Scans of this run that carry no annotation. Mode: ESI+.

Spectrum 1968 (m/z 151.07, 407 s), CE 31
<pre>
131.95 ... 9999
107.11 ... 9721
133.04 ... 9115
123.13 ... 6928
109.18 ... 4714
122.12 ... 1479
93.19 ... 1084
134.07 ... 887
105.08 ... 771
95.10 ... 469
</pre>

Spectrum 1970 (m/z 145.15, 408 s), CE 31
<pre>
127.03 ... 9999
85.10 ... 3513
99.08 ... 2502
</pre>

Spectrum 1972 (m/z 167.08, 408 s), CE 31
<pre>
120.10 ... 9999
149.04 ... 7841
121.07 ... 7206
134.98 ... 3972
139.07 ... 2724
138.09 ... 2342
147.95 ... 1836
123.14 ... 1282
124.09 ... 857
125.17 ... 817
</pre>

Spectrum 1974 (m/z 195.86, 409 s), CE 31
<pre>
163.92 ... 9999
178.05 ... 626
177.11 ... 457
</pre>

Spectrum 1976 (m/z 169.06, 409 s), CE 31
<pre>
151.10 ... 9999
141.13 ... 4511
150.33 ... 1993
123.10 ... 1294
107.12 ... 750
109.26 ... 634
140.13 ... 612
152.19 ... 604
137.06 ... 596
</pre>

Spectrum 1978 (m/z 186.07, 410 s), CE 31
<pre>
170.04 ... 9999
167.07 ... 4216
110.11 ... 3713
169.03 ... 3349
168.20 ... 2397
143.14 ... 1407
120.07 ... 1179
157.13 ... 984
104.07 ... 965
95.01 ... 928
</pre>

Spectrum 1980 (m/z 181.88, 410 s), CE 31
<pre>
134.15 ... 9999
133.13 ... 4772
135.14 ... 4113
149.00 ... 2712
164.06 ... 1576
154.14 ... 1236
163.05 ... 997
136.18 ... 576
153.12 ... 449
</pre>

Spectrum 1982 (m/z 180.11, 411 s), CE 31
<pre>
134.11 ... 9999
163.13 ... 9291
133.09 ... 8798
162.05 ... 6147
150.96 ... 5976
152.06 ... 4792
135.12 ... 2688
161.09 ... 1411
147.04 ... 1154
132.27 ... 925
</pre>

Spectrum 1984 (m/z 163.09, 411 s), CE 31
<pre>
107.07 ... 9999
131.97 ... 8695
133.92 ... 5278
145.06 ... 3249
89.09 ... 2763
117.07 ... 2585
118.00 ... 1850
131.02 ... 1504
119.03 ... 1136
145.99 ... 1132
</pre>

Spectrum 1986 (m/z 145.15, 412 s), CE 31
<pre>
127.05 ... 9999
85.14 ... 3908
99.11 ... 2553
</pre>

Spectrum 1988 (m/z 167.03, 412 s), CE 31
<pre>
120.11 ... 9999
121.17 ... 8495
149.04 ... 8036
139.12 ... 2929
135.03 ... 2468
148.20 ... 2264
138.10 ... 2001
123.07 ... 1610
124.07 ... 999
125.19 ... 926
</pre>

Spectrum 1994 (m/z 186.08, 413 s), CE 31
<pre>
169.98 ... 9999
167.06 ... 4148
110.09 ... 3808
169.09 ... 3359
168.22 ... 2541
143.00 ... 1709
120.08 ... 1426
104.15 ... 1215
157.18 ... 1015
95.11 ... 1005
</pre>

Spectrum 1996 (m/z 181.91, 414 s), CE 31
<pre>
134.15 ... 9999
133.19 ... 4794
135.13 ... 3996
164.01 ... 1991
149.00 ... 1321
154.10 ... 1273
163.19 ... 1177
136.17 ... 530
153.08 ... 469
</pre>

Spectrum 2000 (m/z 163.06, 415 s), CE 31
<pre>
107.08 ... 9999
132.03 ... 5566
133.94 ... 3232
145.03 ... 3039
117.08 ... 2802
89.05 ... 2680
144.08 ... 1474
145.97 ... 1394
118.00 ... 1187
118.99 ... 1135
</pre>

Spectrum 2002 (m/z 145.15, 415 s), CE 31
<pre>
127.04 ... 9999
85.11 ... 4118
99.11 ... 2612
</pre>

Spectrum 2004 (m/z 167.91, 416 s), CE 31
<pre>
150.00 ... 9999
149.20 ... 4743
121.11 ... 4729
139.06 ... 2968
140.15 ... 2212
151.17 ... 1575
122.12 ... 1523
125.09 ... 945
107.07 ... 942
123.17 ... 912
</pre>

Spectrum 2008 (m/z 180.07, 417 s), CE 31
<pre>
163.06 ... 9999
133.11 ... 9091
134.16 ... 7660
162.08 ... 7397
151.01 ... 5859
152.07 ... 4948
135.20 ... 2130
161.20 ... 2048
146.93 ... 1324
132.21 ... 954
</pre>

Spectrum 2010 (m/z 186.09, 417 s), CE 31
<pre>
170.09 ... 9999
167.07 ... 3398
169.16 ... 2954
110.18 ... 2715
168.22 ... 1964
142.92 ... 1830
120.09 ... 1355
104.12 ... 1044
157.07 ... 877
95.02 ... 783
</pre>

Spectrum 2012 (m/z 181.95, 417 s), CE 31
<pre>
134.14 ... 9999
133.17 ... 4824
135.13 ... 3967
164.01 ... 3027
154.09 ... 1280
163.20 ... 1273
136.20 ... 577
149.02 ... 550
</pre>

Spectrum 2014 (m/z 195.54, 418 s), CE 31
<pre>
162.97 ... 9999
177.05 ... 9970
178.05 ... 9945
163.98 ... 9833
149.10 ... 5956
151.05 ... 5561
151.95 ... 4694
168.14 ... 3525
180.15 ... 3039
179.14 ... 2912
</pre>

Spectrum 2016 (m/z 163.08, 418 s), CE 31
<pre>
107.07 ... 9999
145.06 ... 3657
132.07 ... 3357
145.97 ... 3061
89.19 ... 2856
117.10 ... 2805
134.00 ... 2276
144.03 ... 1427
119.12 ... 1130
131.15 ... 1125
</pre>

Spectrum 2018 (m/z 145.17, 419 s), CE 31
<pre>
127.06 ... 9999
85.15 ... 4006
99.05 ... 2778
</pre>

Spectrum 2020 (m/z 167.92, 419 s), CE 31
<pre>
150.02 ... 9999
121.17 ... 4719
149.14 ... 4626
140.21 ... 2993
139.14 ... 2463
151.10 ... 2156
122.17 ... 1582
123.16 ... 973
125.13 ... 893
126.14 ... 648
</pre>

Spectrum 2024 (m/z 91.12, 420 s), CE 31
<pre>
73.12 ... 9999
72.34 ... 1389
</pre>

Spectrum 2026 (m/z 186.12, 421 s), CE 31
<pre>
170.03 ... 9999
167.09 ... 3855
169.15 ... 3371
110.10 ... 2805
168.22 ... 2534
142.89 ... 1797
120.07 ... 1084
104.05 ... 911
139.12 ... 835
157.07 ... 821
</pre>

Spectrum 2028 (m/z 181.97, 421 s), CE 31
<pre>
134.15 ... 9999
133.11 ... 4694
135.11 ... 4079
164.01 ... 2771
154.15 ... 1256
163.20 ... 1180
136.19 ... 488
</pre>

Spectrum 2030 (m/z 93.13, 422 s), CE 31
<pre>
75.15 ... 9999
57.07 ... 935
</pre>

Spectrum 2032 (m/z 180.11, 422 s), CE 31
<pre>
134.12 ... 9999
163.09 ... 9711
133.15 ... 8573
162.08 ... 7758
152.18 ... 4499
150.98 ... 3942
135.12 ... 2522
161.15 ... 2417
132.27 ... 870
147.03 ... 594
</pre>

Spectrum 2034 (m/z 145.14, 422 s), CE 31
<pre>
127.03 ... 9999
85.12 ... 4768
99.12 ... 2413
</pre>

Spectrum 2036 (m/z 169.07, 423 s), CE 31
<pre>
151.07 ... 9999
141.12 ... 5371
150.23 ... 1412
123.13 ... 1282
109.10 ... 823
107.17 ... 744
152.17 ... 624
140.15 ... 536
</pre>

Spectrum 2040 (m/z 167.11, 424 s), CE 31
<pre>
120.10 ... 9999
121.08 ... 7563
149.06 ... 7319
139.17 ... 2903
138.17 ... 2605
150.09 ... 1605
123.11 ... 1538
148.09 ... 1450
106.97 ... 795
124.15 ... 787
</pre>

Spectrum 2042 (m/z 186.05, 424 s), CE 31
<pre>
170.08 ... 9999
167.08 ... 4047
169.15 ... 3930
110.10 ... 3515
168.14 ... 2156
142.92 ... 1996
120.09 ... 1268
104.11 ... 1157
157.14 ... 1103
95.04 ... 910
</pre>

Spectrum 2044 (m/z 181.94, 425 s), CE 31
<pre>
134.16 ... 9999
133.15 ... 5151
135.14 ... 4074
164.02 ... 3650
163.21 ... 1411
154.16 ... 1161
136.10 ... 617
153.14 ... 453
162.01 ... 401
</pre>

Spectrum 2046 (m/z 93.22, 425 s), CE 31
<pre>
75.15 ... 9999
57.20 ... 799
</pre>

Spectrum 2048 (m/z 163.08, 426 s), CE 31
<pre>
107.15 ... 9999
146.08 ... 3574
89.16 ... 2878
145.10 ... 2863
117.14 ... 2474
144.05 ... 1500
131.98 ... 1257
119.05 ... 988
135.08 ... 874
147.15 ... 807
</pre>

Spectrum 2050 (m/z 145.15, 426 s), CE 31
<pre>
127.04 ... 9999
85.13 ... 5283
99.12 ... 2145
</pre>

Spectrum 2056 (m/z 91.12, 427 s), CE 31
<pre>
73.10 ... 9999
72.23 ... 752
</pre>

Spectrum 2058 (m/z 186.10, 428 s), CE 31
<pre>
170.00 ... 9999
167.03 ... 3523
169.17 ... 2907
110.12 ... 2734
168.23 ... 2160
142.87 ... 1886
104.08 ... 1218
120.02 ... 1135
157.02 ... 950
95.05 ... 887
</pre>

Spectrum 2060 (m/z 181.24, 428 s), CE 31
<pre>
134.15 ... 9999
133.08 ... 5434
135.13 ... 3408
163.06 ... 1478
154.10 ... 1004
164.17 ... 806
152.08 ... 794
162.13 ... 784
136.22 ... 529
153.04 ... 483
</pre>

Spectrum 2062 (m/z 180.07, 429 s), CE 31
<pre>
163.16 ... 9999
162.07 ... 9115
134.14 ... 8710
133.09 ... 7778
152.10 ... 4968
150.93 ... 4858
161.18 ... 2215
135.14 ... 2085
144.98 ... 706
137.19 ... 692
</pre>

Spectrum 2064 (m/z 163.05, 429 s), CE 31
<pre>
107.04 ... 9999
145.05 ... 2846
145.95 ... 2795
89.12 ... 2624
117.15 ... 2363
143.96 ... 1487
147.04 ... 835
131.98 ... 831
119.01 ... 817
134.98 ... 767
</pre>

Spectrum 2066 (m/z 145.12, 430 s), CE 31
<pre>
127.02 ... 9999
85.13 ... 5371
99.12 ... 2212
</pre>

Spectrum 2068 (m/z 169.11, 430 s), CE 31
<pre>
151.09 ... 9999
141.12 ... 4477
150.37 ... 1792
123.13 ... 1651
109.12 ... 909
107.12 ... 815
140.08 ... 652
152.13 ... 615
</pre>

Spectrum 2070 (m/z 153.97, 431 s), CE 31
<pre>
136.00 ... 9999
135.29 ... 5624
109.13 ... 1288
107.16 ... 921
125.08 ... 897
95.18 ... 867
121.06 ... 554
126.08 ... 507
137.11 ... 417
93.10 ... 410
</pre>

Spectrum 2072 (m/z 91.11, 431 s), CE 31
<pre>
73.10 ... 9999
72.43 ... 663
</pre>

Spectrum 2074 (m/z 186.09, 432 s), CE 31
<pre>
170.03 ... 9999
167.09 ... 3532
169.13 ... 3239
110.09 ... 2854
142.92 ... 2123
168.22 ... 1993
120.07 ... 1317
104.12 ... 1284
157.05 ... 940
95.10 ... 831
</pre>

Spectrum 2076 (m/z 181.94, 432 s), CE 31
<pre>
134.15 ... 9999
133.15 ... 5000
163.98 ... 4663
135.13 ... 3899
163.21 ... 1584
154.08 ... 1483
136.14 ... 679
</pre>

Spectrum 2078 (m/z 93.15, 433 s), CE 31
<pre>
75.06 ... 9999
57.16 ... 1157
</pre>

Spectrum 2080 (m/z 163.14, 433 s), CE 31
<pre>
107.07 ... 9999
145.98 ... 7304
145.13 ... 3742
117.07 ... 3059
89.06 ... 2658
135.07 ... 1214
119.07 ... 987
147.06 ... 971
136.10 ... 878
144.15 ... 824
</pre>

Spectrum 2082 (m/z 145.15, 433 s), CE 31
<pre>
127.02 ... 9999
85.10 ... 6586
99.10 ... 2278
86.17 ... 408
</pre>

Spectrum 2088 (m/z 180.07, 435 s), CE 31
<pre>
163.11 ... 9999
134.11 ... 8300
161.99 ... 6874
133.12 ... 6430
152.20 ... 4968
150.96 ... 3725
161.25 ... 2573
135.09 ... 1904
132.17 ... 896
105.02 ... 452
</pre>

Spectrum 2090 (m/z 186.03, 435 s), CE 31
<pre>
170.01 ... 9999
167.08 ... 4458
110.08 ... 3840
169.17 ... 3444
168.25 ... 2546
142.90 ... 1742
120.10 ... 1465
157.10 ... 1164
104.14 ... 1071
139.16 ... 1027
</pre>

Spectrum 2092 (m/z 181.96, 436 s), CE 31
<pre>
134.15 ... 9999
163.99 ... 5112
133.15 ... 4799
135.11 ... 3979
163.22 ... 1498
154.08 ... 1256
136.16 ... 609
</pre>

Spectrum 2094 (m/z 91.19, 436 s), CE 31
<pre>
73.08 ... 9999
</pre>

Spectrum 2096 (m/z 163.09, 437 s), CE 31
<pre>
107.06 ... 9999
146.06 ... 4279
145.12 ... 3005
89.10 ... 3003
117.15 ... 2214
143.97 ... 1514
147.05 ... 906
119.00 ... 814
135.07 ... 747
101.11 ... 602
</pre>

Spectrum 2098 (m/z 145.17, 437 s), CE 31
<pre>
127.02 ... 9999
85.13 ... 6420
99.11 ... 2258
86.17 ... 538
</pre>

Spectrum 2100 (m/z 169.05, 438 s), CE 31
<pre>
151.10 ... 9999
141.14 ... 4533
123.12 ... 1645
150.19 ... 1515
109.15 ... 927
140.16 ... 732
107.07 ... 626
152.14 ... 438
</pre>

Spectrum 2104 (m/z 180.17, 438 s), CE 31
<pre>
134.13 ... 9999
163.05 ... 9442
133.15 ... 6674
162.01 ... 6313
152.11 ... 3069
135.08 ... 1920
151.01 ... 1647
161.20 ... 1297
132.11 ... 659
145.12 ... 538
</pre>

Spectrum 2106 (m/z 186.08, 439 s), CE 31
<pre>
170.09 ... 9999
167.11 ... 4001
169.15 ... 3320
110.09 ... 3176
168.25 ... 2362
142.89 ... 1910
120.07 ... 1116
104.12 ... 1030
157.07 ... 989
139.15 ... 939
</pre>

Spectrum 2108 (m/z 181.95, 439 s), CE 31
<pre>
134.14 ... 9999
133.15 ... 5302
163.97 ... 4821
135.13 ... 4021
154.11 ... 1202
163.15 ... 1178
136.21 ... 608
153.10 ... 469
</pre>

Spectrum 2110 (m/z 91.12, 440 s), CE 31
<pre>
73.05 ... 9999
</pre>

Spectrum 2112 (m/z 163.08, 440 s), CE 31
<pre>
107.05 ... 9999
145.99 ... 3586
145.08 ... 3047
89.09 ... 2710
117.07 ... 2192
143.99 ... 1258
132.02 ... 944
119.08 ... 731
135.07 ... 686
134.02 ... 619
</pre>

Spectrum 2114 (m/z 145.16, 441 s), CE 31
<pre>
127.03 ... 9999
85.13 ... 6957
99.07 ... 1957
86.12 ... 495
</pre>

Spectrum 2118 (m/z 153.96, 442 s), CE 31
<pre>
136.01 ... 9999
135.26 ... 7074
109.14 ... 1849
107.12 ... 1315
95.10 ... 1078
125.03 ... 909
121.09 ... 807
93.11 ... 704
126.12 ... 595
108.19 ... 482
</pre>

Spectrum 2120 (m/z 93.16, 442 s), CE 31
<pre>
75.08 ... 9999
57.20 ... 973
</pre>

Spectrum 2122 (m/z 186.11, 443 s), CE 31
<pre>
170.02 ... 9999
167.08 ... 3979
110.07 ... 3396
169.08 ... 3198
168.23 ... 2384
120.10 ... 1374
143.08 ... 1240
104.07 ... 1189
157.13 ... 1005
139.14 ... 907
</pre>

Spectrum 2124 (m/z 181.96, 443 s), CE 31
<pre>
134.15 ... 9999
133.16 ... 4394
135.13 ... 3820
163.99 ... 2844
163.21 ... 1424
154.08 ... 1087
136.18 ... 549
153.23 ... 461
</pre>

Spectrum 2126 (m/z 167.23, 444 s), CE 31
<pre>
121.10 ... 9999
149.06 ... 8979
120.18 ... 6640
139.17 ... 4533
150.13 ... 2844
138.01 ... 1980
123.12 ... 1758
107.20 ... 1363
125.16 ... 1288
148.32 ... 1265
</pre>

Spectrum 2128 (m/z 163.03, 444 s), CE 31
<pre>
107.07 ... 9999
89.13 ... 2722
145.07 ... 2702
117.08 ... 2578
132.01 ... 2240
146.01 ... 2026
144.03 ... 1477
133.91 ... 1248
101.01 ... 834
135.08 ... 803
</pre>

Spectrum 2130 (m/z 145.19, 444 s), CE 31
<pre>
127.06 ... 9999
85.13 ... 8578
99.02 ... 2136
86.18 ... 684
103.18 ... 444
</pre>

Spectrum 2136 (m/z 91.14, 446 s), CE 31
<pre>
73.06 ... 9999
</pre>

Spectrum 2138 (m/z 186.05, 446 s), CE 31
<pre>
170.03 ... 9999
167.11 ... 5039
110.08 ... 4218
169.14 ... 3845
168.20 ... 2954
157.09 ... 1476
143.15 ... 1398
120.09 ... 1318
139.09 ... 1213
104.00 ... 1025
</pre>

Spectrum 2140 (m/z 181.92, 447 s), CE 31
<pre>
134.16 ... 9999
133.16 ... 4638
135.12 ... 3879
163.97 ... 2475
154.05 ... 1002
163.09 ... 867
136.22 ... 543
</pre>

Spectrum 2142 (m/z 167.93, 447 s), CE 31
<pre>
150.04 ... 9999
149.25 ... 5629
121.08 ... 4770
140.18 ... 2920
139.10 ... 2568
151.15 ... 1763
122.14 ... 1324
123.09 ... 1249
125.14 ... 834
126.08 ... 698
</pre>

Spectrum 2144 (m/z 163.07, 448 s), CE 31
<pre>
107.14 ... 9999
132.07 ... 3005
89.08 ... 2920
145.07 ... 2873
117.09 ... 2505
133.90 ... 1767
145.97 ... 1539
144.03 ... 1205
131.11 ... 1124
135.04 ... 808
</pre>

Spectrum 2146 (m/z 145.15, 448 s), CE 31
<pre>
127.03 ... 9999
85.13 ... 9838
99.07 ... 1966
86.11 ... 621
103.12 ... 512
</pre>

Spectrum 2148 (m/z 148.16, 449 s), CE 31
<pre>
130.06 ... 9999
102.12 ... 4751
129.07 ... 4184
101.20 ... 1114
121.04 ... 501
131.14 ... 448
88.14 ... 432
</pre>

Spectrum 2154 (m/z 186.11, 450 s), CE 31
<pre>
170.00 ... 9999
169.15 ... 4992
167.07 ... 4973
110.08 ... 4353
168.28 ... 3530
143.11 ... 1529
120.02 ... 1316
157.12 ... 1206
95.10 ... 1086
104.08 ... 1070
</pre>

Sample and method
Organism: Rattus norvegicus
Instrument: Thermo Q Exactive Orbitrap
Material: brain tissue
Method: positive mode, reversed phase C18-PFP
Run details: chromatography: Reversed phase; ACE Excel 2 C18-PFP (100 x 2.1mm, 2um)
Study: Cocaine administration and withdrawal
